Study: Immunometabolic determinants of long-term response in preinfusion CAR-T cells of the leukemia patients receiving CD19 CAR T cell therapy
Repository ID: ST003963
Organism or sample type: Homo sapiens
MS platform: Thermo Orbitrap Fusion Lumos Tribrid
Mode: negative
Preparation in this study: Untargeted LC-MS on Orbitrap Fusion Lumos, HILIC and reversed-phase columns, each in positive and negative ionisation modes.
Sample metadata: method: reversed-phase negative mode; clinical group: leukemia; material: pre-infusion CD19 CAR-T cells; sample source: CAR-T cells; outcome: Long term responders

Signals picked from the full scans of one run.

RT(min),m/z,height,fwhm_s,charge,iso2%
1.27,694.9641,7.9e4,5,1,31
1.27,686.0159,7.0e4,5,-,-
1.27,748.0166,5.9e4,4,-,-
1.28,164.9574,3.2e5,19,-,-
1.28,145.9312,2.3e5,5,-,-
1.31,118.9271,2.2e5,4,-,-
1.31,201.6826,1.6e5,2,-,-
1.31,123.9467,6.2e4,10,-,-
1.32,218.8176,8.6e4,4,-,-
1.32,220.8146,7.4e4,4,-,-
1.32,115.0034,5.6e4,2,-,-
1.34,112.9995,2.6e5,14,-,-
1.34,202.0548,1.5e5,4,-,-
1.34,202.0381,1.1e5,5,-,-
1.34,221.9027,1.0e5,6,-,-
1.34,678.0245,1.0e5,3,-,-
1.34,190.9735,9.2e4,4,-,-
1.34,252.9735,7.6e4,4,-,-
1.34,191.0200,7.6e4,7,-,-
1.34,187.9421,6.4e4,8,-,-
1.34,616.0241,6.0e4,3,-,-
1.34,638.0066,5.5e4,5,-,-
1.34,272.9323,5.2e4,5,-,-
1.34,184.9864,5.1e4,14,-,-
1.35,610.9768,3.0e5,3,1,5
1.35,115.0039,1.8e5,3,-,-
1.35,115.9210,1.6e5,15,-,-
1.35,122.8944,1.6e5,12,-,-
1.35,646.9543,8.5e4,4,1,37
1.35,232.9397,8.2e4,3,-,-
1.35,212.9547,6.2e4,4,-,-
1.35,808.2860,5.6e4,5,-,-
1.35,222.9840,5.6e4,3,-,-
1.35,700.0065,5.5e4,3,-,-
1.35,648.0355,5.4e4,3,-,-
1.35,679.9722,5.3e4,3,-,-
1.35,657.9911,5.2e4,4,-,-
1.35,257.8795,5.0e4,5,-,-
1.35,604.0710,4.9e4,3,-,-
1.37,231.9318,1.4e5,11,-,-
1.38,127.8712,2.0e5,2,-,-
1.38,172.8681,6.2e4,27,-,-
1.40,197.9035,3.0e5,15,-,-
1.40,420.8417,1.0e5,4,-,-
1.40,199.9007,9.3e4,18,-,-
1.40,136.8948,8.1e4,16,-,-
1.40,166.0182,7.7e4,4,-,-
1.40,213.8733,7.1e4,8,-,-
1.40,309.8801,6.7e4,12,-,-
1.40,329.8390,6.2e4,4,-,-
1.40,223.9020,5.5e4,7,-,-
1.40,229.8747,5.5e4,9,-,-
1.40,102.9570,5.4e4,6,-,-
1.40,400.7843,5.0e4,11,-,-
1.41,241.8924,3.4e5,14,-,-
1.41,114.9343,3.2e5,5,-,-
1.41,227.8946,2.7e5,15,-,-
1.41,118.9270,2.3e5,11,-,-
1.41,261.8512,2.1e5,9,-,-
1.41,115.9209,1.8e5,3,-,-
1.41,352.8542,1.7e5,8,-,-
1.41,251.8225,1.1e5,18,-,-
1.41,233.9311,1.1e5,9,-,-
1.41,342.8254,1.0e5,8,-,-
1.41,136.9101,9.0e4,19,-,-
1.41,247.0937,8.2e4,4,-,-
1.41,307.8565,7.1e4,8,-,-
1.41,410.8131,6.9e4,7,-,-
1.41,146.9236,5.6e4,10,-,-
1.41,159.8941,5.3e4,51,-,-
1.41,371.9014,5.2e4,9,-,-
1.41,239.9032,5.0e4,10,-,-
1.41,123.8781,4.9e4,10,-,-
1.42,180.9000,1.7e5,15,-,-
1.42,192.9295,8.9e4,6,-,-
1.42,184.9166,6.1e4,19,-,-
1.42,265.8512,5.0e4,4,-,-
1.43,112.9993,2.6e5,8,-,-
1.43,146.0461,1.1e5,5,-,-
1.44,114.9342,3.1e5,3,-,-
1.44,135.9023,2.6e5,11,-,-
1.44,123.9466,1.3e5,8,-,-
1.44,163.8977,1.1e5,7,-,-
1.44,202.0456,7.6e4,17,-,-
1.44,426.0227,5.3e4,14,-,-
1.45,345.0110,2.6e5,3,1,-
1.45,380.9879,2.6e5,5,-,-
1.45,421.9464,2.4e5,3,-,-
1.45,275.0889,2.3e5,4,-,-
1.45,442.9881,1.7e5,3,-,-
1.45,201.6819,1.3e5,10,-,-
1.45,119.9077,1.3e5,7,-,-
1.45,132.9237,1.3e5,8,-,-
1.45,155.8660,1.1e5,4,-,-
1.45,411.9176,1.0e5,5,1,35
1.45,808.3129,9.4e4,7,-,-
1.45,489.9347,6.1e4,3,-,-
1.45,447.8941,5.7e4,3,-,-
1.45,160.8929,5.4e4,42,-,-
1.45,156.8951,5.2e4,22,-,-
1.46,391.0167,2.5e5,3,-,-
1.46,144.9237,2.4e5,6,-,-
1.46,100.9337,1.8e5,8,-,-
1.46,421.0064,1.4e5,3,-,-
1.46,412.9986,9.6e4,5,-,-
1.46,402.9698,8.6e4,3,-,-
1.46,382.9849,8.6e4,3,-,-
1.46,647.0667,7.4e4,3,-,-
1.47,286.9608,2.3e5,5,-,-
1.47,242.0786,2.3e5,3,-,-
1.47,501.0706,1.9e5,4,1,-
1.47,259.0159,1.9e5,5,-,-
1.47,248.9872,1.7e5,5,-,-
1.47,202.0993,1.6e5,6,-,-
1.47,288.9584,1.1e5,5,-,-
1.47,250.9840,1.0e5,5,-,-
1.47,315.0504,8.6e4,6,-,-
1.47,272.0528,8.0e4,7,-,-
1.47,310.9874,7.6e4,6,-,-
1.47,569.0583,6.8e4,5,-,-
1.47,808.2859,5.7e4,5,-,-
1.47,261.0128,5.5e4,5,-,-
1.47,462.1618,5.1e4,5,-,-
1.48,202.4753,1.6e5,6,-,-
1.48,201.6861,1.5e5,7,-,-
1.48,202.0483,1.5e5,9,-,-
1.48,338.1399,1.4e5,4,-,-
1.48,202.1057,1.3e5,5,-,-
1.48,202.0371,9.0e4,4,-,-
1.48,202.1120,8.3e4,2,-,-
1.49,155.0465,1.9e5,3,-,-
1.49,473.2979,1.4e5,3,1,-
1.50,207.0439,3.0e5,5,-,-
1.50,141.9128,2.9e5,5,-,-
1.50,394.1741,2.9e5,4,1,-
1.50,225.0547,2.0e5,4,-,-
1.50,202.0551,1.8e5,7,-,-
1.50,351.1769,1.6e5,4,-,-
1.50,427.2924,1.5e5,3,1,-
1.50,260.0236,1.4e5,5,-,-
1.50,400.1400,1.3e5,4,-,-
1.50,613.1408,1.2e5,3,1,-
1.50,420.0989,1.2e5,4,-,-
1.50,304.1788,1.0e5,4,-,-
1.50,215.0257,9.7e4,4,-,-
1.50,341.1479,9.6e4,4,-,-
1.50,143.9098,9.0e4,5,-,-
1.50,103.9204,8.7e4,4,-,-
1.50,343.1443,7.3e4,4,-,-
1.50,492.2046,7.0e4,3,-,-
1.50,224.0469,6.7e4,5,-,-
1.50,367.0751,6.7e4,3,-,-
1.50,353.1724,6.5e4,4,-,-
1.50,302.1630,6.4e4,3,-,-
1.50,123.9022,6.2e4,5,-,-
1.50,403.0520,5.9e4,3,-,-
1.50,346.1734,5.5e4,4,-,-
1.50,511.1016,5.2e4,5,-,-
1.50,413.0807,5.0e4,3,-,-
1.51,284.9637,2.2e5,6,-,-
1.51,136.8919,1.7e5,6,-,-
1.51,122.8943,1.7e5,5,-,-
1.51,132.9236,1.3e5,6,-,-
1.51,216.8538,1.3e5,43,-,-
1.51,124.1221,1.2e5,5,-,-
1.51,416.1561,1.2e5,5,-,-
1.51,321.0163,8.2e4,7,-,-
1.51,135.8950,6.3e4,6,-,-
1.51,389.0037,5.2e4,6,-,-
1.51,330.9461,5.1e4,6,-,-
1.51,252.0742,4.9e4,3,-,-
1.51,178.2921,4.8e4,14,-,-
1.52,408.9626,6.3e4,6,-,-
1.53,114.9342,2.8e5,4,-,-
1.53,482.1025,7.9e4,4,-,-
1.53,340.9749,7.1e4,5,-,-
1.53,431.9777,5.4e4,5,-,-
1.53,405.0198,5.0e4,7,-,-
1.55,118.9268,2.0e5,4,-,-
1.55,187.8737,1.1e5,6,-,-
1.55,163.8976,1.0e5,3,-,-
1.55,219.8627,9.6e4,9,-,-
1.55,137.8992,8.9e4,5,-,-
1.55,177.8451,7.0e4,9,-,-
1.55,213.8731,5.7e4,5,-,-
1.56,113.9888,3.2e5,2,-,-
1.56,161.8501,1.4e5,9,-,-
1.56,193.8161,9.3e4,9,-,-
1.56,112.9878,8.6e4,6,-,-
1.56,179.8415,8.3e4,6,-,-
1.56,203.8432,6.1e4,9,-,-
1.56,180.9734,5.8e4,8,-,-
1.57,201.8032,1.5e5,5,-,-
1.57,114.9898,7.2e4,6,-,-
1.58,351.8436,1.5e5,3,-,-
1.58,248.9604,1.3e5,5,-,-
1.58,226.9786,1.0e5,3,-,-
1.58,353.8407,8.5e4,3,-,-
1.58,116.0355,7.0e4,103,-,-
1.58,277.8212,2.0e5,4,-,-
1.58,309.9013,4.9e4,4,-,-
1.59,283.8561,2.6e5,5,-,-
1.59,135.9021,2.1e5,3,-,-
1.59,285.8531,1.4e5,6,-,-
1.59,540.0546,1.1e5,4,-,-
1.59,231.8850,9.7e4,6,-,-
1.59,213.9185,6.3e4,6,-,-
1.59,303.9137,6.2e4,7,-,-
1.59,255.8609,5.6e4,6,-,-
1.59,371.9012,5.4e4,8,-,-
1.59,410.8129,5.4e4,8,-,-
1.59,293.8849,4.9e4,5,-,-
1.59,257.8577,4.9e4,7,-,-
1.60,202.0534,1.9e5,7,-,-
1.60,202.4749,1.8e5,6,3,-
1.60,202.0455,1.7e5,3,-,-
1.60,201.3520,8.7e4,6,-,-
1.60,212.9108,8.5e4,6,-,-
1.60,561.9009,7.6e4,4,-,-
1.60,472.0027,6.1e4,3,-,-
1.61,356.0899,5.2e4,4,-,-
1.62,444.0333,3.2e5,4,1,-
1.62,434.9446,2.6e5,4,1,29
1.62,715.1023,2.6e5,3,1,-
1.62,512.9608,2.5e5,4,1,-
1.62,111.0201,2.4e5,3,-,-
1.62,466.0150,2.4e5,4,1,-
1.62,485.9741,2.0e5,5,1,-
1.62,201.6814,1.2e5,5,-,-
1.62,502.9319,1.1e5,3,1,-
1.62,482.0312,9.9e4,4,-,-
1.62,746.0318,8.8e4,3,-,-
1.62,580.9485,8.1e4,3,-,-
1.62,368.0382,7.6e4,3,-,-
1.62,470.9211,7.2e4,3,-,-
1.62,496.9450,7.2e4,4,-,-
1.62,442.9780,6.6e4,3,-,-
1.62,437.9516,6.6e4,3,-,-
1.62,443.9867,6.3e4,3,-,-
1.62,516.9039,5.7e4,3,-,-
1.62,467.9633,5.4e4,3,-,-
1.62,629.8889,5.1e4,3,-,-
1.62,490.9787,5.1e4,3,-,-
1.62,544.8988,4.9e4,3,-,-
1.62,542.9503,4.9e4,3,-,-
1.63,114.9341,2.9e5,11,-,-
1.63,202.0963,2.7e5,7,-,-
1.63,201.6862,1.6e5,7,-,-
1.63,251.8223,9.3e4,9,-,-
1.63,129.0195,7.8e4,22,-,-
1.63,116.9335,7.1e4,33,-,-
1.63,309.8569,6.9e4,6,-,-
1.63,201.0715,6.1e4,6,-,-
1.63,436.0257,5.8e4,3,-,-
1.63,329.8388,5.5e4,9,-,-
1.64,241.8922,2.9e5,9,-,-
1.64,112.9993,2.2e5,6,-,-
1.64,118.9270,2.1e5,13,-,-
1.64,163.8471,1.3e5,9,-,-
1.64,808.3129,1.3e5,8,-,-
1.64,231.8634,9.4e4,9,-,-
1.64,342.8253,9.0e4,8,-,-
1.64,116.9323,8.6e4,11,-,-
1.64,309.8799,6.0e4,7,-,-
1.64,136.8947,5.3e4,9,-,-
1.65,126.9052,1.1e5,13,-,-
1.66,460.9684,6.1e4,6,-,-
1.67,461.9763,1.7e5,6,1,-
1.68,202.0551,1.9e5,9,-,-
1.68,201.6821,1.0e5,8,-,-
1.69,201.0399,2.5e5,5,-,-
1.69,223.9183,2.4e5,6,-,-
1.69,384.0332,2.3e5,6,1,-
1.69,188.9496,2.2e5,6,-,-
1.69,146.9832,2.0e5,5,-,-
1.69,202.0995,1.7e5,2,-,-
1.69,178.9207,1.4e5,6,-,-
1.69,208.9832,1.3e5,6,-,-
1.69,257.8194,1.2e5,11,-,-
1.69,255.8224,1.0e5,11,-,-
1.69,225.9154,9.5e4,7,-,-
1.69,217.8833,8.3e4,5,-,-
1.69,228.9423,7.6e4,6,-,-
1.69,189.9576,6.8e4,6,-,-
1.69,190.9499,6.3e4,5,-,-
1.69,187.9781,5.2e4,5,-,-
1.70,202.0612,3.2e5,5,-,-
1.70,239.9131,1.3e5,6,-,-
1.70,259.8719,1.2e5,6,-,-
1.70,144.9596,1.1e5,6,-,-
1.70,173.9628,8.8e4,5,-,-
1.70,350.8749,6.9e4,7,-,-
1.70,148.9803,6.3e4,5,-,-
1.70,422.8958,5.3e4,5,-,-
1.70,172.9474,4.9e4,5,-,-
1.73,159.8604,2.7e5,9,-,-
1.73,202.0358,5.3e4,5,-,-
1.74,115.9209,2.7e5,10,-,-
1.74,201.9989,5.1e4,8,-,-
1.76,112.9994,2.4e5,4,-,-
1.77,202.0579,1.3e5,3,-,-
1.77,174.0411,8.1e4,8,-,-
1.78,202.1089,6.2e4,9,-,-
1.80,188.9134,6.5e4,22,-,-
1.80,163.8472,1.3e5,13,-,-
1.80,213.8733,5.8e4,14,-,-
1.81,127.8704,3.0e5,19,-,-
1.81,112.9994,2.2e5,5,-,-
1.81,127.0152,1.3e5,61,-,-
1.81,219.8627,1.0e5,13,-,-
1.81,342.8252,9.9e4,11,-,-
1.81,146.9236,9.0e4,15,-,-
1.81,189.8707,6.9e4,14,-,-
1.81,506.9734,5.7e4,5,-,-
1.81,285.9089,5.5e4,13,-,-
1.82,223.9021,6.1e4,15,-,-
1.83,202.0500,7.0e4,10,-,-
1.84,118.9269,1.8e5,3,-,-
1.84,369.0221,1.5e5,8,1,-
1.84,202.0444,7.3e4,6,-,-
1.88,146.9388,3.3e5,28,-,-
1.88,227.8945,2.5e5,14,-,-
1.88,173.9264,1.7e5,16,-,-
1.88,174.9563,1.7e5,15,-,-
1.88,192.9293,1.2e5,15,-,-
1.88,119.9077,1.1e5,14,-,-
1.88,445.9572,1.1e5,8,-,-
1.88,239.9031,9.8e4,14,-,-
1.88,179.9365,6.5e4,14,-,-
1.88,203.8430,5.4e4,13,-,-
1.88,252.9163,5.1e4,11,-,-
1.89,261.8511,3.1e5,12,-,-
1.89,135.9022,2.4e5,21,-,-
1.89,197.9034,2.4e5,14,-,-
1.89,198.9376,1.3e5,14,-,-
1.89,161.8501,1.2e5,14,-,-
1.89,163.8977,1.1e5,14,-,-
1.89,446.9650,9.7e4,8,1,19
1.89,309.8567,8.5e4,13,-,-
1.89,187.8738,8.3e4,14,-,-
1.89,147.0301,8.1e4,6,-,-
1.89,162.8938,8.0e4,52,-,-
1.89,229.8745,6.9e4,11,-,-
1.89,378.7788,6.3e4,11,-,-
1.89,205.9353,5.9e4,14,-,-
1.89,358.9884,5.9e4,4,-,-
1.89,410.8128,5.5e4,13,-,-
1.89,194.9249,5.1e4,15,-,-
1.90,118.9269,1.8e5,6,-,-
1.90,420.8415,1.7e5,11,1,-
1.90,233.9310,1.6e5,16,-,-
1.90,129.9365,1.4e5,12,-,-
1.90,129.0195,9.5e4,62,-,-
1.90,328.0589,7.5e4,4,-,-
1.90,329.8388,6.3e4,11,-,-
1.90,488.8288,5.4e4,11,-,-
1.90,371.9012,5.2e4,11,-,-
1.91,307.8562,1.7e5,11,-,-
1.91,101.9412,7.0e4,25,-,-
1.91,102.9489,6.5e4,27,-,-
1.92,112.9994,2.3e5,4,-,-
1.97,114.0274,2.0e5,2,-,-
1.97,113.0212,1.8e5,2,-,-
1.97,279.9540,7.1e4,3,-,-
1.98,115.9209,3.2e5,16,1,-
1.98,506.8723,8.5e4,3,-,-
1.98,387.8750,4.9e4,12,-,-
1.99,291.9673,3.1e5,7,-,-
1.99,112.0153,3.0e5,2,-,-
1.99,361.9502,2.8e5,7,1,-
1.99,202.0963,2.8e5,3,-,-
1.99,393.8879,2.7e5,7,-,-
1.99,518.9030,2.7e5,7,1,-
1.99,487.9735,2.0e5,7,-,-
1.99,294.9642,1.9e5,7,-,-
1.99,319.9105,1.0e5,4,-,-
1.99,253.0041,9.6e4,7,-,-
1.99,136.0287,9.3e4,4,-,-
1.99,239.9437,8.6e4,7,-,-
1.99,271.9545,8.5e4,11,-,-
1.99,234.9568,8.2e4,4,-,-
1.99,274.9861,5.9e4,4,-,-
1.99,383.8594,5.7e4,7,-,-
1.99,160.9849,5.6e4,7,-,-
1.99,321.9075,5.2e4,4,-,-
1.99,587.8983,5.0e4,7,-,-
1.99,554.8798,5.0e4,7,-,-
2.00,202.0500,1.5e5,6,-,-
2.00,202.1056,1.1e5,10,-,-
2.00,372.4394,8.1e4,6,2,-
2.00,457.0442,5.8e4,6,-,-
2.00,221.9773,5.8e4,8,-,-
2.01,176.0286,1.7e5,6,-,-
2.01,202.0517,1.5e5,4,-,-
2.01,277.9679,1.1e5,8,-,-
2.01,295.9670,1.1e5,7,-,-
2.01,133.9978,9.6e4,6,-,-
2.01,103.9205,7.8e4,4,-,-
2.01,133.0448,7.0e4,3,-,-
2.01,440.0152,6.5e4,6,-,-
